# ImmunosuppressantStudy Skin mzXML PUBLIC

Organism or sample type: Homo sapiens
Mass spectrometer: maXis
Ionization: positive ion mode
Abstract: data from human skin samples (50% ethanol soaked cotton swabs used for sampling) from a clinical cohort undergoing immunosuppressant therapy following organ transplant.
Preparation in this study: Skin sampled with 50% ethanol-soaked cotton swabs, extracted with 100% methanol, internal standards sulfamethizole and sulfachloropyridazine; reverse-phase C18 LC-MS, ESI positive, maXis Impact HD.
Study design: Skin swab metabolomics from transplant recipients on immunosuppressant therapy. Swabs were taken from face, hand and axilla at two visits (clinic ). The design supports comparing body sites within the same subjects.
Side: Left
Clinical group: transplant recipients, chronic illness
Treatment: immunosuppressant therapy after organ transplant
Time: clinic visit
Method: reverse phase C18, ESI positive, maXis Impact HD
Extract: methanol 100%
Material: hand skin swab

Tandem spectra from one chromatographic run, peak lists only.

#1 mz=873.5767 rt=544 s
strong (>30%): 873.5781
medium (5-30%): 87.0433 145.0897 157.1228 203.1276 279.1815 311.2861 313.1913 342.1658 417.2398 441.2823 457.2695 476.9327 498.8078 591.3835 615.5964 669.0085 806.5309 850.5700 870.0903 871.1036 872.0046

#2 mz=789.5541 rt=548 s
strong (>30%): 87.0439 115.0705 155.1028 157.1219 158.1233 161.0769 215.1629 231.1586 232.9940 264.1822 283.1216 295.1831 309.2796 329.1920 353.2310 367.1999 384.7761 437.1880 458.6944 469.3179 786.5192 787.5705

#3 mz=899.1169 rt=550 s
strong (>30%): 87.0431 203.1278 261.1712
medium (5-30%): 101.0975 117.0882 157.1208 175.1311 204.1340 205.1338 233.1763 262.1750 291.2146 316.7027 319.2100 359.2148 417.2526 475.2848 515.3190 591.3546 765.4951 823.5470 899.1223

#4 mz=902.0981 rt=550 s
strong (>30%): 902.0965
medium (5-30%): 87.0432 117.0906 200.1178 203.1282 258.1589 261.1714 262.1727 313.2018 417.2477 533.3295 824.5364 881.5779 899.2762 899.6298 900.1125
weak (<5%): 273.1920 319.2121 359.2065 413.9096 515.3104 591.3746

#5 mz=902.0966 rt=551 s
strong (>30%): 203.1248 902.0970
medium (5-30%): 87.0433 145.0860 175.1329 200.1213 229.1406 233.0239 233.1799 255.1786 261.1709 287.1867 319.2097 341.1919 360.2084 399.2381 631.3974 796.5353 823.5450 899.1169 899.6284 900.1180

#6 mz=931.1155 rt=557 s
strong (>30%): 203.1277 931.1182
medium (5-30%): 87.0435 133.0649 145.0911 175.1321 261.1702 263.1651 271.1676 279.1883 319.2136 399.2314 429.2342 475.2817 533.3317 591.3600 649.4061 689.4518 881.5568 928.1309 928.6327 929.1409

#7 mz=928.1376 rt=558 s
strong (>30%): 87.0427 145.0868 203.1270 233.1759 261.1758 928.1354
medium (5-30%): 115.0748 117.0894 125.0926 175.1291 200.1232 255.1580 262.1711 291.2127 319.2125 417.2421 591.3776 650.4150 707.4421 890.3178 922.7303 925.6711

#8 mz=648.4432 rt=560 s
strong (>30%): 648.4404
medium (5-30%): 115.0737 117.0891 175.1340 215.1503 233.1752 285.2701 291.1526 313.2038 331.2062 379.9550 380.2346 389.2560 447.2958 460.3078 467.2984 487.3212 505.3304 506.3344 545.3658 640.4239

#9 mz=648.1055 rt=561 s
strong (>30%): 648.1087
medium (5-30%): 157.1246 158.9732 175.1372 186.1263 215.1415 233.1733 255.1571 255.2254 295.8993 313.1906 322.2052 371.2389 389.2499 409.2633 447.2985 505.3355 506.3459 545.3649 563.3887 621.4145 645.4683

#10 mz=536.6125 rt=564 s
strong (>30%): 536.6106
medium (5-30%): 84.9663 233.0264 281.3009 282.2799 284.3326
weak (<5%): 87.9755 90.9769 104.0072 147.1156 174.0670 205.0840 270.3208 283.2867 295.8958 298.3467 299.3034 299.3533 485.2952

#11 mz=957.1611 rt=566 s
strong (>30%): 87.0450 117.0904 175.1384 203.1284 261.1701 939.6275 954.6926 957.1559
medium (5-30%): 88.0464 176.1357 204.1304 262.1738 288.1836 291.2209 341.1893 415.2436 475.2982 487.3151 533.3361 563.3818 707.4703 853.5845

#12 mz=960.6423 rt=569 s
strong (>30%): 87.0426 960.6389
medium (5-30%): 145.0864 175.1342 200.1196 203.1281 204.1339 261.1723 294.9368 331.1170 341.1952 361.2104 457.2869 475.2836 592.3855 649.4130 765.4904 823.5335 957.1662 957.6457 958.1722 958.3038

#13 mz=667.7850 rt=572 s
strong (>30%): 667.7874
medium (5-30%): 117.0913 175.1341 195.9717 233.1739 253.9311 255.1551 283.2672 291.2206 295.8922 313.1972 331.2141 332.2085 380.2543 389.2511 409.2646 447.2938 488.3312 533.3387 554.3983 621.4149 641.4254

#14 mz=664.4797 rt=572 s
strong (>30%): 87.0431 117.0914 147.0166 175.1336 233.1741 255.1530 261.1664 291.2151 295.9294 309.2351 313.1967 317.8754 331.2111 341.1921 351.7363 389.2408 400.2719 445.2737 447.2904 467.3015 495.2614 563.3776

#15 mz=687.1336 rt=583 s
strong (>30%): 687.1329
medium (5-30%): 87.0429 115.0739 117.0942 175.1323 221.1360 233.1734 263.9592 313.1995 331.2023 351.2256 380.7635 389.2458 429.2842 458.8015 488.3230 593.2783 612.4103 621.4180 671.4633 679.4761 685.4374

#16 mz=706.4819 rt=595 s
strong (>30%): 706.4800
medium (5-30%): 148.0108 186.1266 233.0246 233.1729 291.2115 380.2468 429.7998 447.2893 505.3388 522.9142 538.3641 539.8530 544.8478 568.8599 612.4152 669.9005 689.9125 690.7950 693.7151 699.4847 703.5529

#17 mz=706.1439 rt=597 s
strong (>30%): 706.1403
medium (5-30%): 87.0427 117.0919 144.9858 184.8936 200.1250 216.9235 253.9420 261.1716 341.2030 365.2222 417.2429 424.4001 471.3196 525.3441 554.3528 559.3575 582.8807 592.3664 698.9278 701.5944 701.7684
